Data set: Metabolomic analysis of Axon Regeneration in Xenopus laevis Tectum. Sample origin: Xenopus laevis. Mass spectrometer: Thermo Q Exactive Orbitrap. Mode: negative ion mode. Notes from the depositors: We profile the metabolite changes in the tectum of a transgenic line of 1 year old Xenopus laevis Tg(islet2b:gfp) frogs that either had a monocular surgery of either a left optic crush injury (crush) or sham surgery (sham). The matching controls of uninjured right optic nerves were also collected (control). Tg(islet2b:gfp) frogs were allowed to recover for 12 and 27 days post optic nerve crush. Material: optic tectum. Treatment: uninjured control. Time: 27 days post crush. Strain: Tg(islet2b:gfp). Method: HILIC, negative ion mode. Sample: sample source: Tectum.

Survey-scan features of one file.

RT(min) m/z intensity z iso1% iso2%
12.68 135.9700 5.2e3 - - -
12.68 194.9882 5.0e3 - - -
12.68 381.1604 4.5e3 - - -
12.80 286.0813 3.4e4 1 12 -
12.80 87.7154 2.3e3 - - -
12.82 201.8017 4.6e4 - - -
12.82 187.8605 4.5e4 - - -
12.82 256.0497 4.5e4 1 12 32
12.82 180.9725 3.2e4 - - -
12.82 219.8551 2.8e4 - - -
12.82 235.0836 2.7e4 - - -
12.82 218.0933 2.4e4 1 12 -
12.82 205.8393 2.3e4 - - -
12.82 207.8364 2.2e4 - - -
12.82 136.8610 2.2e4 - - -
12.82 193.8151 2.1e4 - - -
12.82 158.9903 1.9e4 - - -
12.82 82.9529 1.8e4 - - -
12.82 127.0003 1.7e4 - - -
12.82 255.8223 1.7e4 - - -
12.82 170.8702 1.5e4 - - -
12.82 248.9606 1.5e4 - - -
12.82 128.9586 1.5e4 - - -
12.82 163.8388 1.2e4 - - -
12.82 138.8592 1.1e4 - - -
12.82 178.9767 9.3e3 - - -
12.82 184.8860 9.2e3 - - -
12.82 119.0339 8.8e3 - - -
12.82 162.9816 7.7e3 - - -
12.82 223.8493 7.3e3 - - -
12.82 148.0065 7.3e3 - - -
12.82 262.9765 6.5e3 - - -
12.82 194.9883 6.4e3 - - -
12.82 259.8165 6.3e3 - - -
12.82 209.8335 6.1e3 - - -
12.82 135.9701 5.8e3 - - -
12.82 129.9748 5.7e3 - - -
12.82 316.9482 5.0e3 - - -
12.82 186.1031 4.6e3 - - -
12.82 381.1606 4.5e3 - - -
12.82 203.7987 4.0e3 - - -
12.82 214.1347 3.8e3 - - -
12.82 119.9459 3.8e3 - - -
12.82 212.9789 3.6e3 - - -
12.82 244.9855 3.4e3 - - -
12.82 102.9556 3.3e3 - - -
12.82 238.9317 3.1e3 - - -
12.82 200.1189 2.6e3 - - -
12.82 140.9118 2.6e3 - - -
12.82 228.9940 2.3e3 - - -
12.87 80.9736 3.7e4 - - -
12.87 105.0182 3.5e4 - - -
12.87 84.9499 1.8e4 - - -
12.87 92.0058 1.0e4 - - -
12.87 93.0067 4.2e3 - - -
12.87 107.9927 3.2e3 - - -
12.89 789.4675 2.1e3 - - -
12.94 136.8907 2.2e3 - - -
12.96 134.8937 4.0e3 - - -
12.99 160.8412 1.2e4 - - -
12.99 162.8383 1.1e4 - - -
13.06 80.9736 5.4e4 - - -
13.06 136.8621 4.5e4 - - -
13.06 170.8702 3.1e4 - - -
13.06 204.9437 2.6e4 - - -
13.06 180.8991 1.9e4 - - -
13.06 82.9707 1.8e4 - - -
13.06 128.9585 1.7e4 - - -
13.06 136.8609 1.5e4 - - -
13.06 107.9927 9.3e3 - - -
13.06 146.9378 7.1e3 - - -
13.06 258.9161 5.6e3 - - -
13.06 192.9282 3.2e3 - - -
13.08 187.8604 2.8e4 - - -
13.10 158.8459 2.0e4 - - -
13.10 189.8575 1.7e4 - - -
13.10 221.8003 1.2e4 - - -
13.10 161.8416 9.0e3 - - -
13.10 257.8194 4.8e3 - - -
13.11 84.9499 3.0e4 - - -
13.11 92.0058 2.4e4 - - -
13.11 248.9606 9.5e3 - - -
13.11 179.9022 5.7e3 - - -
13.17 258.0467 1.0e4 - - -
13.17 134.8936 6.5e3 - - -
13.18 162.9816 3.5e4 - - -
13.18 173.0906 1.3e4 - - -
13.18 193.8150 9.7e3 - - -
13.18 362.9699 3.0e3 - - -
13.18 136.8907 2.7e3 - - -
13.20 344.9793 2.5e4 1 7 -
13.20 212.9788 2.1e4 - - -
13.20 262.9762 1.7e4 - - -
13.20 518.0748 4.5e3 - - -
13.20 881.9412 2.7e3 - - -
13.20 991.9592 2.7e3 - - -
13.22 265.1482 1.9e4 1 13 -
13.22 68.9944 8.8e3 - - -
13.22 905.9810 4.5e3 - - -
13.22 931.9711 3.0e3 - - -
